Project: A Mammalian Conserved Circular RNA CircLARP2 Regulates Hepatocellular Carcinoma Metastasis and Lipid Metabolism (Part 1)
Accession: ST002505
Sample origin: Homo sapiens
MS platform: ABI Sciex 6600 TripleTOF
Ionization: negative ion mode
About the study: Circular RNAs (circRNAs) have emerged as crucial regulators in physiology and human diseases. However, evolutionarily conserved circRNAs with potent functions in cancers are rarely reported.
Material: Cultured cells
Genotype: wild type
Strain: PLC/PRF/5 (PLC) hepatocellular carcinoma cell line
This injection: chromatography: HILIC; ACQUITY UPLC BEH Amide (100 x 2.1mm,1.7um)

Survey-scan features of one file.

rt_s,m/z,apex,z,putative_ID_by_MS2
18,116.928,1.0e4,-,
20,666.059,2.2e4,1,
20,98.949,2.2e4,-,
21,489.274,2.9e4,1,
23,265.146,4.0e5,1,
23,293.178,8.3e4,-,C14H29O4S-
23,187.008,4.2e4,-,
23,309.174,4.1e4,1,
23,350.124,1.0e4,-,
24,353.200,2.8e4,-,
24,466.304,2.6e4,1,
24,371.059,2.3e4,1,C19H15O6S-
24,381.230,1.6e4,-,
24,353.047,1.2e4,-,
24,473.280,1.4e5,1,
24,466.307,1.1e4,-,
24,183.005,1.0e4,1,
25,126.904,6.2e4,-,
25,397.225,2.3e4,1,
26,339.198,4.7e5,1,
26,325.183,3.3e5,1,
26,441.250,1.4e4,1,
26,252.072,1.1e4,-,
26,311.168,2.5e5,1,C17H27O3S-
26,297.152,5.2e4,1,
26,485.277,1.2e4,-,
27,564.343,1.4e6,1,
28,112.985,1.0e6,1,
28,68.995,1.4e6,1,
28,248.960,3.3e4,-,
28,204.971,1.6e4,-,
28,154.973,1.3e4,-,
29,236.095,2.7e4,-,C9H18NO4S-
29,401.886,1.1e4,-,
29,205.162,9.9e3,-,
29,374.243,1.7e5,1,
29,196.011,3.2e4,1,C5H10NO3S2-
29,134.865,1.3e4,-,
29,273.126,1.1e4,2,
29,132.867,1.0e4,-,
31,417.320,2.8e5,1,
31,393.274,3.1e4,-,
31,395.273,1.2e4,-,
31,715.609,1.0e4,-,
32,82.954,1.3e5,-,
32,389.290,6.2e4,1,
32,239.128,5.8e4,-,C13H19O4-
32,195.138,5.2e4,-,
32,84.951,3.9e4,-,
32,353.046,1.9e4,1,
33,283.264,2.0e6,1,
33,371.058,1.2e6,1,
33,281.247,1.1e5,-,
33,337.312,4.1e4,-,
33,311.297,2.6e4,-,
33,367.355,1.0e4,-,
34,255.232,1.3e6,1,
34,180.032,7.7e4,-,
34,293.174,6.3e4,1,
34,773.533,4.9e4,-,
34,407.255,4.8e4,-,C20H40O6P-
34,409.269,4.5e4,-,
34,279.232,4.3e4,-,
34,253.218,2.3e4,-,
34,277.142,2.1e4,-,
34,241.215,2.1e4,-,
34,221.154,1.4e4,-,
34,269.248,1.3e4,-,
34,110.976,1.3e4,-,
34,171.139,1.1e4,-,
34,199.169,2.6e4,1,
34,775.551,1.0e4,-,
35,746.512,5.9e4,-,
35,770.574,2.8e4,-,
35,844.607,1.8e4,1,C46H87NO10P-
35,772.534,1.5e4,-,
35,723.516,1.1e4,-,
36,818.591,5.2e4,-,
36,716.523,4.9e4,1,
36,742.540,4.8e4,1,
36,790.555,3.9e4,1,
36,821.564,3.6e4,1,
36,748.525,2.3e4,1,
36,764.524,1.9e4,-,
36,816.574,1.7e4,1,C44H83NO10P-
36,714.506,1.7e4,-,
36,847.584,1.5e4,1,
36,762.517,1.0e4,-,
36,738.509,1.0e4,-,
36,744.557,5.0e4,1,
37,793.531,1.5e4,1,
39,764.554,3.1e4,1,
39,687.543,3.0e4,1,
39,353.046,2.5e4,-,
39,761.580,2.0e4,-,
40,61.988,1.1e6,-,
41,255.232,2.5e5,1,C16H31O2-
41,371.059,1.4e5,1,
41,283.263,1.3e5,-,
42,371.056,1.4e5,1,
42,180.033,7.4e4,1,
42,227.200,1.6e4,1,
44,199.170,2.4e4,1,
45,171.138,2.2e4,1,
47,157.123,5.7e5,1,
47,337.237,1.2e4,-,
50,143.107,1.6e4,1,
56,116.928,1.2e4,-,
59,293.175,7.8e4,1,
59,236.105,2.9e4,-,
59,221.155,1.0e4,-,
59,241.072,1.6e4,1,C12H9N4O2-
68,80.916,2.3e5,-,
68,78.918,2.2e5,-,
70,353.047,2.2e5,1,
76,101.060,1.4e4,1,
77,129.055,3.4e5,1,
78,281.099,1.4e4,1,
85,111.020,1.1e4,1,
87,166.050,1.7e4,1,C8H8NO3-
90,116.928,1.1e4,-,
99,134.047,4.7e4,-,
99,115.040,2.0e4,1,
100,296.081,2.5e4,1,
102,168.066,2.6e4,1,pyridoxine; C8H11NO3 [M-H]-
103,150.055,1.5e4,1,
115,242.175,2.1e4,1,
126,121.029,3.2e4,1,
129,365.117,2.1e4,-,
133,192.049,1.7e4,1,
134,158.061,4.2e4,-,
134,287.140,1.3e4,1,
141,772.531,2.3e4,1,
141,774.545,1.7e4,1,
142,746.512,1.2e5,1,
142,770.570,6.2e4,1,
142,748.525,4.4e4,1,
143,844.604,6.3e4,1,
143,722.511,4.8e4,1,
144,788.527,1.5e4,1,
144,768.552,1.1e4,-,
144,744.553,1.4e5,1,
144,764.524,3.2e4,1,
144,766.537,3.2e4,1,
144,816.571,2.7e4,1,C44H83NO10P-
145,818.588,1.1e5,1,
145,762.509,1.6e4,1,
145,730.547,1.1e4,1,
146,738.506,1.7e4,1,
146,804.586,1.0e4,1,
146,716.522,8.9e4,1,
146,790.554,8.6e4,1,
146,60.017,1.7e4,-,
146,700.525,1.3e4,1,
147,742.538,6.4e4,1,
147,740.521,1.2e4,1,
148,690.505,1.2e4,1,
148,714.507,2.4e4,1,C39H73NO8P-
148,688.491,1.1e4,1,
150,165.055,1.9e4,1,
154,192.049,2.4e4,1,
157,134.047,6.7e4,-,
159,243.062,2.0e4,1,
163,279.038,4.1e4,1,
165,236.092,3.5e4,-,N-lactoyl-phenylalanine; C12H15NO4 [M-H]-
167,541.170,1.3e4,1,
168,302.064,3.5e5,1,
168,396.131,1.6e4,1,
170,251.093,1.5e4,1,
171,225.024,1.5e4,1,
171,207.013,1.0e4,-,
173,202.108,2.0e4,1,
173,509.289,1.6e4,1,
175,687.543,2.0e5,1,
175,737.537,9.2e4,1,
175,685.525,2.1e4,1,
175,673.526,1.1e4,1,
175,735.520,1.0e4,-,
176,659.512,2.1e4,1,
179,157.036,1.1e5,1,Allantoin; C4H6N4O3 [M-H]-
179,114.031,1.7e4,1,C3H4N3O2-
181,204.066,4.7e4,1,
183,896.587,1.1e4,1,
184,162.042,5.9e4,-,
185,134.894,2.0e4,-,
185,462.299,1.2e4,1,
186,506.324,5.3e4,1,
186,556.316,3.8e4,1,
187,436.282,5.2e4,1,C21H43NO6P-
187,307.112,1.4e4,1,
188,480.308,4.7e4,1,
188,530.300,3.6e4,1,
190,524.278,2.1e4,1,
191,500.276,1.3e4,1,
192,321.094,3.7e4,1,
192,386.211,2.7e4,1,
192,220.100,1.6e4,-,
193,478.292,2.5e4,1,
193,236.091,1.1e5,1,N-lactoyl-phenylalanine; C12H15NO4 [M-H]-
195,139.984,4.0e4,1,
